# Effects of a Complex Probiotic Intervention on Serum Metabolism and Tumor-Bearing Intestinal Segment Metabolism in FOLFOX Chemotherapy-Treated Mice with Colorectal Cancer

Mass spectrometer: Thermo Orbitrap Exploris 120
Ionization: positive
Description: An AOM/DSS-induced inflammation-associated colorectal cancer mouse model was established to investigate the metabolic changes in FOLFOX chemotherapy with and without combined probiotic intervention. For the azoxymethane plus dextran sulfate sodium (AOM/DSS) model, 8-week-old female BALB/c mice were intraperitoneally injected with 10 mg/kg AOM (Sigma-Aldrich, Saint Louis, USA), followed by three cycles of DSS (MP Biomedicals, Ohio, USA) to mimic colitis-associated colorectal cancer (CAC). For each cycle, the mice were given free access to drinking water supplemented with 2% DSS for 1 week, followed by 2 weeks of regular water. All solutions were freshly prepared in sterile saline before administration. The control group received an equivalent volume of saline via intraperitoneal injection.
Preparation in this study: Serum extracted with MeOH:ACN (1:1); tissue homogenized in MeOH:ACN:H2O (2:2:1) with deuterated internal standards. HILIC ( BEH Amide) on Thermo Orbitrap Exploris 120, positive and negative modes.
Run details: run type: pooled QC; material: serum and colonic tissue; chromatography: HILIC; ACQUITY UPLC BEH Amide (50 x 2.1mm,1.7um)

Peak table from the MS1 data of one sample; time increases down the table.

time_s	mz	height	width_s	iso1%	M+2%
45	409.307	1.4e5	13	-	-
45	228.123	1.4e5	5	-	-
45	144.066	1.3e5	24	-	-
45	630.194	1.1e5	14	-	-
45	273.189	9.7e4	4	-	-
46	170.071	4.0e5	30	-	-
46	97.040	3.6e5	28	-	-
46	181.097	3.6e5	5	-	-
46	465.285	2.8e5	9	-	-
46	148.060	2.5e5	30	-	-
46	770.483	2.3e5	14	-	-
46	344.316	2.2e5	4	-	-
46	475.283	2.1e5	10	-	-
46	219.076	2.0e5	28	-	-
46	702.215	2.0e5	15	-	-
46	102.091	2.0e5	58	-	-
46	700.455	1.4e5	14	-	-
46	161.044	1.3e5	15	-	-
46	286.090	1.3e5	5	-	-
47	242.175	6.4e5	7	-	-
47	245.095	3.3e5	5	-	-
47	149.071	3.2e5	30	-	-
47	690.469	1.8e5	10	-	-
47	487.299	1.5e5	11	-	-
47	473.266	1.2e5	15	-	-
47	472.217	1.2e5	8	-	-
47	141.102	1.1e5	21	-	-
47	245.157	8.2e4	5	-	-
47	171.149	6.6e5	50	-	-
47	207.076	2.4e5	20	-	-
47	166.050	2.0e5	10	-	-
47	211.119	1.7e5	4	-	-
47	385.306	1.5e5	19	-	-
47	1046.593	1.3e5	3	-	-
47	72.044	1.3e5	26	-	-
47	195.069	1.1e5	3	-	-
47	789.552	1.0e5	7	-	-
48	209.074	2.0e6	5	12	5
48	186.221	9.9e5	77	15	-
48	289.031	7.1e5	5	-	-
48	678.470	5.8e5	15	43	-
48	311.013	5.4e5	5	-	-
48	326.987	4.6e5	5	-	-
48	221.092	3.2e5	16	-	-
48	339.214	1.9e5	6	-	-
48	533.286	1.8e5	17	-	-
48	445.288	1.8e5	10	-	-
48	232.118	1.7e5	4	-	-
48	282.119	1.7e5	5	-	-
48	447.310	1.6e5	3	-	-
48	204.065	1.5e5	3	-	-
48	166.061	1.4e5	26	-	-
48	686.439	1.3e5	9	-	-
48	355.188	1.2e5	3	-	-
48	698.439	1.1e5	11	-	-
48	353.161	7.7e4	7	-	-
49	177.066	3.8e5	32	-	-
49	676.455	3.5e5	14	-	-
49	139.050	3.4e5	4	-	-
49	372.274	3.1e5	8	-	-
49	308.139	2.3e5	5	-	-
49	319.227	2.1e5	9	-	-
49	124.087	1.7e5	24	-	-
49	130.061	1.4e5	7	-	-
49	400.306	1.0e5	5	-	-
49	173.067	4.7e5	5	-	-
49	524.371	3.3e5	22	-	-
49	301.216	2.2e5	7	-	-
49	416.301	2.0e5	10	-	-
49	291.113	1.6e5	30	-	-
49	294.170	1.3e5	3	-	-
49	139.123	1.2e5	30	-	-
49	146.081	1.2e5	11	-	-
49	336.226	1.0e5	6	-	-
50	152.071	1.2e5	24	-	-
50	139.112	1.2e5	3	-	-
50	142.061	1.1e5	5	-	-
51	377.230	2.1e5	9	-	-
51	235.119	2.0e5	7	-	-
51	519.404	2.0e5	4	-	-
51	393.204	1.5e5	6	-	-
51	253.143	9.7e4	3	-	-
51	492.280	6.9e4	10	-	-
51	197.064	1.3e6	5	-	-
51	175.083	1.3e6	5	-	-
51	202.217	5.2e5	8	14	-
51	103.050	4.9e5	5	-	-
51	237.148	3.6e5	9	-	-
51	257.059	2.1e5	5	-	-
51	115.050	2.0e5	5	-	-
51	180.088	2.0e5	5	-	-
51	402.358	1.9e5	4	-	-
51	270.113	1.6e5	27	-	-
51	85.040	1.5e5	5	-	-
51	312.217	1.3e5	11	-	-
51	289.183	1.1e5	11	-	-
51	509.312	1.0e5	13	-	-
51	467.301	1.0e5	12	-	-
51	279.232	9.4e4	14	-	-
51	118.069	9.1e4	16	-	-
